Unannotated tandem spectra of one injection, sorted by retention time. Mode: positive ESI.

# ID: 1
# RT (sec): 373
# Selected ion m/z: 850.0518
• 227.920:6
• 231.906:7
• 236.956:5
• 245.945:6
• 247.173:6
• 254.970:7
• 289.009:5
• 319.924:5
• 321.224:6
• 337.099:5
• 412.918:11
• 431.949:7
• 460.970:6
• 583.962:6
• 660.430:7
• 675.983:18
• 795.394:5
• 808.002:100
• 808.983:9
• 810.045:8
• 847.456:5
• 847.495:8
$$$$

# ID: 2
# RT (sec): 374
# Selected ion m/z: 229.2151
• 104.074:18
• 204.960:25
• 210.224:23
• 211.192:11
• 229.213:100
$$$$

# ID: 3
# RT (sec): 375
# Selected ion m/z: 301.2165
• 137.125:100
• 209.194:95
• 259.287:81
• 284.220:58
• 299.275:90
$$$$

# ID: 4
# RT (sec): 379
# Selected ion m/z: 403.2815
• 163.079:6
• 163.117:5
• 171.130:6
• 243.084:6
• 255.230:9
• 271.087:6
• 283.265:5
• 299.127:5
• 317.130:5
• 335.164:5
• 343.172:4
• 358.238:9
• 366.211:3
• 373.707:10
• 401.202:5
• 401.261:11
• 403.282:100
$$$$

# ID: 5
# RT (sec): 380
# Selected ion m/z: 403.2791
• 159.034:8
• 165.090:6
• 187.018:8
• 193.123:4
• 215.026:5
• 243.077:7
• 266.143:5
• 277.152:6
• 282.113:5
• 287.156:6
• 299.151:3
• 302.018:4
• 318.168:7
• 344.143:3
• 345.239:7
• 356.172:4
• 369.151:3
• 380.197:8
• 401.167:7
• 401.227:3
• 401.285:6
• 403.282:100
$$$$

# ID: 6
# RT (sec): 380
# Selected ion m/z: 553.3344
• 100.106:66
• 131.086:69
• 149.011:64
• 156.981:51
• 201.161:46
• 219.122:75
• 227.139:67
• 227.199:57
• 234.117:55
• 236.968:83
• 246.907:49
• 269.064:52
• 271.153:55
• 275.199:88
• 277.208:52
• 279.125:66
• 290.185:61
• 297.944:58
• 351.232:45
• 395.246:45
• 409.219:100
• 479.250:79
$$$$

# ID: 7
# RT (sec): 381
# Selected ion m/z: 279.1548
• 95.086:12
• 121.035:6
• 149.024:100
• 150.021:8
• 163.114:6
• 167.029:11
• 185.161:9
• 205.086:22
• 277.223:7
$$$$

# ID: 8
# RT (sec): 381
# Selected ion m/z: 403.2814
• 171.138:13
• 205.036:9
• 216.031:11
• 225.043:13
• 227.135:11
• 237.113:3
• 243.166:10
• 303.152:10
• 315.079:13
• 335.260:8
• 341.179:9
• 385.257:6
• 401.271:7
• 401.320:6
• 403.277:100
$$$$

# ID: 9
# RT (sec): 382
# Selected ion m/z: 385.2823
• 172.010:17
• 179.114:16
• 223.029:17
• 295.151:12
• 321.296:10
• 345.231:13
• 367.273:9
• 368.288:3
• 383.305:4
• 385.287:100
$$$$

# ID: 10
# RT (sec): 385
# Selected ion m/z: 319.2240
• 107.070:8
• 189.149:7
• 239.098:5
• 253.255:10
• 261.019:10
• 275.148:8
• 275.203:7
• 277.179:7
• 295.094:7
• 301.119:10
• 308.037:4
• 317.206:10
• 319.223:100
$$$$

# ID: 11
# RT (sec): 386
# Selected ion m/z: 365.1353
• 193.083:16
• 221.150:15
• 231.086:13
• 317.203:24
• 337.166:8
• 342.189:5
• 362.990:14
• 363.252:49
• 365.131:100
$$$$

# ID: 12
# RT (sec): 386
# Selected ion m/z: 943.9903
• 227.066:12
• 291.156:10
• 313.981:17
• 319.151:17
• 346.255:8
• 364.989:13
• 389.138:16
• 411.206:11
• 425.075:9
• 463.288:9
• 523.354:9
• 553.334:8
• 574.323:13
• 628.323:11
• 649.382:8
• 650.167:11
• 688.512:10
• 714.473:11
• 741.398:12
• 747.403:11
• 865.055:8
• 944.002:100
$$$$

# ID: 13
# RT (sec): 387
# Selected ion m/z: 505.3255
• 93.068:11
• 109.105:10
• 163.106:7
• 170.092:8
• 183.138:8
• 247.149:12
• 264.162:8
• 292.719:6
• 311.234:10
• 315.140:10
• 317.210:11
• 318.208:8
• 321.064:8
• 333.202:6
• 351.219:12
• 450.358:9
• 458.288:7
• 469.330:6
• 502.944:8
• 503.264:13
• 503.317:20
• 505.320:100
$$$$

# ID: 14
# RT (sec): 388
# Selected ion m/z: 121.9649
• 120.966:7
• 121.038:9
• 121.964:100
• 122.090:16
$$$$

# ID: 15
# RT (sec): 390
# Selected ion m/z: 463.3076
• 81.069:26
• 95.084:16
• 153.087:24
• 162.093:19
• 177.109:12
• 218.070:28
• 255.166:20
• 259.201:11
• 262.096:8
• 262.139:16
• 279.120:26
• 305.256:13
• 313.202:21
• 349.004:13
• 363.255:13
• 401.333:12
• 422.140:23
• 442.328:9
• 448.345:10
• 461.286:27
• 461.341:30
• 463.307:100
$$$$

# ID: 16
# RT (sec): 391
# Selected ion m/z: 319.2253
• 165.096:14
• 187.110:9
• 264.241:6
• 273.121:7
• 278.220:10
• 280.215:3
• 302.189:6
• 319.221:100
$$$$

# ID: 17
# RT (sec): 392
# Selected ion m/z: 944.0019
• 109.101:10
• 217.164:12
• 221.160:19
• 250.152:18
• 330.146:13
• 335.136:11
• 399.178:11
• 447.239:16
• 449.233:15
• 467.325:10
• 544.339:14
• 547.304:16
• 646.469:11
• 685.378:11
• 692.302:15
• 739.353:10
• 801.435:10
• 887.427:10
• 908.577:16
• 910.519:11
• 941.587:13
• 944.000:100
$$$$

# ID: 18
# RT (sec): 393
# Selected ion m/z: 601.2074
• 125.090:12
• 178.108:14
• 183.216:8
• 189.109:10
• 222.143:9
• 233.074:8
• 240.229:8
• 277.158:13
• 287.185:8
• 363.228:10
• 375.261:8
• 381.089:13
• 382.094:16
• 416.251:8
• 425.304:13
• 474.277:8
• 478.370:8
• 489.234:13
• 517.360:8
• 560.349:8
• 599.310:9
• 601.203:100
$$$$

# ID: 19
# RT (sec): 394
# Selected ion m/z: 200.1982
• 96.974:21
• 111.110:14
• 121.103:17
• 173.865:11
• 181.126:19
• 200.199:100
$$$$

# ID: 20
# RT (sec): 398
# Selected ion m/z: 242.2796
• 85.103:11
• 131.102:8
• 159.925:6
• 167.134:6
• 177.984:7
• 182.165:8
• 185.078:8
• 187.134:2
• 200.198:9
• 242.277:100
$$$$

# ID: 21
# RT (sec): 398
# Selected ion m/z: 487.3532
• 106.142:1
• 107.044:9
• 121.101:5
• 125.052:5
• 147.085:6
• 192.168:4
• 201.130:5
• 215.120:5
• 219.166:5
• 222.159:3
• 223.115:3
• 239.120:4
• 275.126:3
• 303.014:3
• 319.216:3
• 453.335:7
• 471.365:5
• 485.277:4
• 485.317:5
• 487.349:100
$$$$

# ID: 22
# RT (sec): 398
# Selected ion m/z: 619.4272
• 133.085:5
• 163.110:4
• 195.109:5
• 227.130:4
• 233.111:5
• 267.185:4
• 270.219:4
• 280.204:4
• 285.946:4
• 291.125:5
• 309.948:5
• 346.174:6
• 361.191:4
• 393.959:4
• 448.049:4
• 457.976:5
• 506.260:4
• 546.380:4
• 598.358:4
• 617.371:6
• 617.401:9
• 619.435:100
$$$$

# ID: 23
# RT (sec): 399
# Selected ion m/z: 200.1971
• 139.149:13
• 156.087:10
• 163.148:20
• 177.947:14
• 200.194:100
$$$$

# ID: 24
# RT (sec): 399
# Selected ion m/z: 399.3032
• 207.134:7
• 219.212:4
• 271.087:2
• 295.219:5
• 301.139:4
• 327.200:5
• 333.150:4
• 351.846:3
• 358.197:6
• 365.302:5
• 397.227:5
• 397.284:5
• 397.394:5
• 399.309:100
$$$$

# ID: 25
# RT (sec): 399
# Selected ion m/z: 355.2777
• 111.112:12
• 141.102:4
• 236.997:4
• 273.156:13
• 284.063:6
• 284.190:10
• 289.253:7
• 313.289:5
• 331.295:23
• 332.308:12
• 334.286:10
• 337.228:6
• 353.146:11
• 353.224:5
• 355.280:100
$$$$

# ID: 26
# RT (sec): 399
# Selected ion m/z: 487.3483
• 131.083:4
• 155.107:4
• 165.099:4
• 189.126:3
• 233.078:5
• 243.120:4
• 267.117:5
• 275.160:3
• 283.271:3
• 301.218:2
• 315.184:3
• 331.246:3
• 337.244:3
• 349.211:3
• 430.323:3
• 453.305:2
• 461.122:3
• 471.301:2
• 484.287:4
• 484.349:3
• 485.317:3
• 487.345:100
$$$$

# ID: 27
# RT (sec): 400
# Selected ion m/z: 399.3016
• 121.099:100
• 241.088:43
• 255.231:43
• 287.927:26
• 296.271:48
• 317.180:45
• 319.286:34
• 340.206:18
• 352.306:21
• 361.179:27
• 365.288:39
• 378.201:41
• 380.710:44
$$$$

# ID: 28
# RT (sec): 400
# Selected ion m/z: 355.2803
• 77.005:11
• 117.075:18
• 121.074:10
• 127.095:8
• 131.088:11
• 226.178:8
• 234.196:8
• 253.182:8
• 261.040:7
• 268.126:5
• 279.223:5
• 282.171:6
• 295.280:6
• 297.120:8
• 331.303:23
• 332.323:6
• 333.263:5
• 333.312:5
• 338.341:6
• 349.310:4
• 353.137:7
• 355.280:100
$$$$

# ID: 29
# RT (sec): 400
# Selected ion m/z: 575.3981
• 91.046:7
• 184.056:8
• 193.042:10
• 222.015:5
• 233.112:7
• 246.186:7
• 255.173:8
• 268.213:6
• 277.127:5
• 293.155:9
• 305.191:5
• 379.285:7
• 385.271:6
• 443.337:6
• 473.319:9
• 497.181:6
• 554.358:6
• 559.375:9
• 573.307:7
• 573.378:9
• 573.401:9
• 575.401:100
$$$$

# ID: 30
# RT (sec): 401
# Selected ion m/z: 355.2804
• 95.014:7
• 104.042:6
• 145.102:6
• 277.243:3
• 293.221:4
• 313.286:4
• 327.780:3
• 331.296:11
• 332.307:5
• 337.260:6
• 352.101:4
• 355.280:100
$$$$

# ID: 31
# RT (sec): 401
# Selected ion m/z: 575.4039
• 177.094:3
• 181.029:5
• 222.110:6
• 245.164:3
• 246.155:7
• 248.168:3
• 303.199:3
• 333.214:4
• 340.236:6
• 365.118:5
• 365.152:3
• 394.248:3
• 439.886:3
• 463.261:5
• 473.150:3
• 508.953:4
• 513.378:4
• 517.285:2
• 572.326:5
• 573.329:9
• 573.385:3
• 575.400:100
$$$$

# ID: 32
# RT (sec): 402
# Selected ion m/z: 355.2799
• 85.102:65
• 95.087:28
• 131.083:14
• 223.083:23
• 231.151:44
• 250.240:23
• 259.187:37
• 262.268:32
• 275.108:50
• 277.209:51
• 280.013:15
• 294.280:23
• 298.980:14
• 301.279:11
• 313.166:15
• 313.288:61
• 331.301:100
• 332.300:69
• 335.295:42
• 337.170:25
• 353.144:8
• 353.236:26
$$$$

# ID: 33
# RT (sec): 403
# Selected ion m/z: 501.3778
• 114.059:11
• 123.077:14
• 125.093:25
• 170.123:12
• 177.156:11
• 179.089:12
• 181.116:10
• 193.148:13
• 213.155:12
• 219.039:12
• 241.101:10
• 245.163:11
• 275.190:14
• 323.192:11
• 345.150:10
• 443.296:11
• 446.319:11
• 481.282:29
• 499.252:10
• 499.364:25
• 499.406:15
• 501.383:100
$$$$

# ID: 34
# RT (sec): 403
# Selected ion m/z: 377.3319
• 109.061:21
• 123.077:27
• 173.131:16
• 189.002:20
• 195.124:100
• 196.112:23
• 227.129:17
• 230.104:22
• 231.036:15
• 253.191:22
• 323.167:8
• 331.216:17
• 339.164:22
• 341.182:14
• 354.022:20
• 375.252:18
$$$$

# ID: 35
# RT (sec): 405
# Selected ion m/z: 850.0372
• 235.125:8
• 267.033:8
• 313.076:6
• 319.930:12
• 320.897:6
• 403.961:6
• 431.929:7
• 454.336:7
• 460.976:8
• 485.285:9
• 547.354:6
• 563.965:11
• 577.311:6
• 655.997:7
• 674.483:7
• 675.999:13
• 686.904:8
• 749.463:7
• 808.007:100
• 809.034:17
• 809.079:8
• 847.477:7
$$$$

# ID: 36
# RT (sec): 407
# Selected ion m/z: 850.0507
• 101.056:12
• 211.126:12
• 230.929:9
• 297.927:19
• 299.895:10
• 299.923:12
• 319.933:10
• 339.940:18
• 359.949:12
• 377.188:11
• 431.944:11
• 451.932:17
• 461.248:13
• 565.962:10
• 675.971:37
• 676.946:13
• 684.363:13
• 807.989:100
• 808.973:16
• 810.006:10
• 833.527:12
• 850.045:59
$$$$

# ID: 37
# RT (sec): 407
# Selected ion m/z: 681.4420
• 105.075:5
• 175.121:9
• 177.091:5
• 179.134:4
• 184.104:4
• 189.108:6
• 223.162:4
• 228.132:5
• 273.141:4
• 291.202:5
• 295.177:5
• 337.107:5
• 375.211:5
• 385.231:4
• 388.261:5
• 407.327:5
• 438.205:5
• 468.760:4
• 474.180:5
• 679.388:5
• 679.458:11
• 681.432:100
$$$$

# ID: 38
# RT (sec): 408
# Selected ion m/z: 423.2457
• 89.061:7
• 133.080:7
• 152.992:6
• 153.086:8
• 162.980:31
• 177.108:6
• 180.988:100
• 197.998:6
• 198.997:33
• 237.048:37
• 239.148:5
• 257.073:6
• 293.117:19
• 311.107:9
• 311.128:12
• 321.220:8
• 341.252:7
• 349.169:30
• 367.179:22
• 368.201:6
• 383.251:6
• 423.243:40
$$$$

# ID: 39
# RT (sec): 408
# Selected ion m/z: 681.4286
• 93.067:4
• 125.058:5
• 195.092:4
• 211.095:4
• 271.155:5
• 275.192:4
• 275.210:4
• 288.232:5
• 293.200:6
• 303.185:4
• 338.108:4
• 347.203:4
• 348.198:4
• 371.258:4
• 423.307:4
• 445.241:4
• 493.338:6
• 599.961:4
• 633.336:4
• 678.470:4
• 679.417:12
• 681.436:100
$$$$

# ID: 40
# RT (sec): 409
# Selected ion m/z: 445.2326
• 81.066:7
• 127.111:11
• 151.048:7
• 179.063:22
• 183.114:7
• 193.195:7
• 259.036:25
• 287.079:7
• 315.098:29
• 316.107:10
• 333.105:16
• 343.166:12
• 345.193:6
• 371.139:12
• 371.163:11
• 372.164:6
• 389.174:65
• 390.172:15
• 404.990:7
• 428.364:6
• 443.254:9
• 443.332:100
$$$$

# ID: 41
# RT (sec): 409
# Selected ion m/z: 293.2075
• 123.041:35
• 137.103:34
• 151.113:100
• 160.115:33
• 180.994:33
• 191.008:37
• 233.083:55
$$$$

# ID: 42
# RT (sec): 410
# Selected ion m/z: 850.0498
• 153.120:10
• 167.103:7
• 216.968:7
• 226.929:8
• 235.070:6
• 236.940:6
• 282.174:7
• 315.084:7
• 335.172:9
• 339.928:7
• 359.233:8
• 411.949:13
• 451.971:6
• 465.250:8
• 543.977:7
• 655.993:6
• 675.985:20
• 808.009:100
• 808.954:11
• 809.027:17
• 810.037:6
• 850.056:24
$$$$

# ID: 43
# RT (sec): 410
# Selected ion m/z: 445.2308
• 141.017:9
• 159.116:17
• 175.157:10
• 189.096:13
• 191.061:14
• 193.133:13
• 219.110:8
• 223.127:8
• 259.031:12
• 293.207:10
• 307.254:10
• 316.099:8
• 321.243:8
• 343.163:9
• 388.262:10
• 389.137:10
• 389.169:8
• 390.179:8
• 407.312:13
• 443.248:13
• 443.339:100
• 445.237:73
$$$$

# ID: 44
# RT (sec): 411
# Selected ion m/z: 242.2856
• 83.047:97
• 85.097:68
• 135.113:59
• 150.137:77
• 153.136:80
• 163.140:75
• 172.150:100
• 178.160:75
• 185.156:65
• 202.179:46
• 205.195:70
• 223.171:75
$$$$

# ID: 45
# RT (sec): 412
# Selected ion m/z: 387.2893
• 95.085:100
• 159.004:89
• 182.086:53
• 185.121:82
• 231.128:61
• 269.164:51
• 323.159:27
• 324.331:68
• 335.272:46
• 341.204:55
• 369.274:40
• 372.776:29
• 385.182:32
• 385.247:79
• 385.296:94
$$$$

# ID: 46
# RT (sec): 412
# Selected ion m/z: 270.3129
• 95.087:61
• 229.207:83
• 233.112:49
• 248.003:100
• 251.233:61
$$$$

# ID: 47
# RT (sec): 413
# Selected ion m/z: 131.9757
• 86.096:18
• 113.962:18
• 121.966:100
• 121.992:5
$$$$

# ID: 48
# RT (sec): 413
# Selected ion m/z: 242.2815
• 97.069:19
• 97.099:19
• 139.115:8
• 185.152:14
• 187.091:17
• 205.203:5
• 223.217:11
• 242.285:100
$$$$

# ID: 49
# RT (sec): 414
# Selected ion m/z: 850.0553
• 165.051:12
• 225.144:9
• 267.153:14
• 308.124:10
• 328.946:11
• 473.264:10
• 481.355:9
• 509.285:10
• 543.958:11
• 545.300:8
• 659.389:8
• 678.009:11
• 707.417:12
• 726.534:9
• 737.552:10
• 807.958:85
• 808.015:100
• 809.003:27
• 830.567:11
• 847.461:9
• 847.578:18
• 850.045:44
$$$$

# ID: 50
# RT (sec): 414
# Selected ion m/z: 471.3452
• 215.162:13
• 229.094:3
• 231.117:13
• 233.099:20
• 239.173:12
• 252.954:5
• 307.135:19
• 315.192:7
• 336.313:11
• 343.172:9
• 353.198:17
• 367.211:14
• 381.304:8
• 393.272:14
• 403.189:10
• 413.389:12
• 432.302:11
• 451.343:6
• 469.314:14
• 469.350:12
• 471.341:100
$$$$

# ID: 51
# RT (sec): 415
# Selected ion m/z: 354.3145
• 91.055:15
• 97.006:35
• 114.077:35
• 127.071:15
• 151.143:59
• 189.120:28
• 233.114:36
• 245.211:17
• 261.209:8
• 263.219:34
• 263.238:64
• 303.191:31
• 311.190:31
• 313.280:60
• 317.975:34
• 326.135:26
• 331.287:85
• 331.310:100
• 332.305:43
• 334.678:15
• 349.327:29
$$$$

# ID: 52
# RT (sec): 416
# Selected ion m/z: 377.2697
• 123.115:73
• 133.093:27
• 181.024:100
• 195.122:62
• 205.120:95
• 291.190:71
• 302.838:29
• 304.996:22
• 306.168:24
• 313.142:61
• 355.193:71
• 355.882:53
• 375.186:87
$$$$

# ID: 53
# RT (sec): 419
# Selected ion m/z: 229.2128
• 97.104:80
• 186.986:56
• 187.976:83
• 191.182:100
$$$$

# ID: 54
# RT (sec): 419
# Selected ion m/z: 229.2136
• 85.105:11
• 99.121:9
• 103.080:10
• 135.114:16
• 177.151:11
• 191.150:3
• 197.114:10
• 212.130:5
• 219.968:9
• 229.213:100
$$$$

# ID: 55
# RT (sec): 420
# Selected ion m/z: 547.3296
• 115.954:10
• 149.128:8
• 202.167:13
• 263.040:21
• 282.186:10
• 319.110:29
• 319.225:9
• 355.265:9
• 375.167:100
• 376.173:39
• 412.338:13
• 431.240:32
• 445.318:9
• 453.222:9
• 487.288:88
• 488.285:39
• 489.291:10
• 489.325:21
• 509.275:25
• 545.238:9
• 545.341:30
• 545.393:32
$$$$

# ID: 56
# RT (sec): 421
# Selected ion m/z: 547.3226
• 83.047:10
• 165.066:9
• 193.136:9
• 263.047:58
• 264.053:17
• 319.114:37
• 320.111:11
• 359.224:9
• 375.164:100
• 376.176:69
• 431.233:43
• 432.231:11
• 453.927:9
• 487.296:98
• 488.292:35
• 489.307:11
• 509.276:42
• 544.346:11
• 544.404:10
• 545.286:9
• 545.342:20
• 545.411:17
$$$$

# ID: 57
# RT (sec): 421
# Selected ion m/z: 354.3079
• 77.005:27
• 117.068:20
• 131.084:29
• 145.103:13
• 149.087:29
• 162.099:32
• 230.142:21
• 277.209:14
• 284.997:30
• 313.200:23
• 313.289:15
• 331.257:16
• 331.294:100
• 332.271:10
• 332.313:23
• 335.267:5
• 335.292:16
• 336.327:28
• 352.326:20
$$$$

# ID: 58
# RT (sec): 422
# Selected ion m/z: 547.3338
• 102.057:7
• 109.061:10
• 235.097:8
• 263.049:25
• 275.165:8
• 303.188:7
• 319.112:32
• 360.137:7
• 375.173:100
• 376.169:23
• 401.252:11
• 405.158:7
• 431.230:42
• 478.341:10
• 487.301:93
• 488.295:26
• 509.270:24
• 509.318:7
• 534.003:10
• 545.343:36
• 545.409:11
• 547.336:15
$$$$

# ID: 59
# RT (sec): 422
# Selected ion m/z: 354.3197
• 113.080:20
• 149.097:29
• 294.280:8
• 311.179:21
• 311.985:7
• 331.298:100
• 339.134:21
• 352.334:19
$$$$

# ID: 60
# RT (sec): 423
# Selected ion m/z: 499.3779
• 107.081:11
• 177.088:31
• 177.124:14
• 209.121:20
• 210.123:7
• 223.097:10
• 227.126:18
• 233.112:9
• 239.128:15
• 279.229:10
• 295.123:16
• 315.196:6
• 324.867:7
• 355.207:12
• 383.258:11
• 406.438:8
• 456.288:11
• 487.221:9
• 496.993:9
• 497.219:11
• 497.349:38
• 499.371:100
$$$$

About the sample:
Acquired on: maXis
Run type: blank
Title: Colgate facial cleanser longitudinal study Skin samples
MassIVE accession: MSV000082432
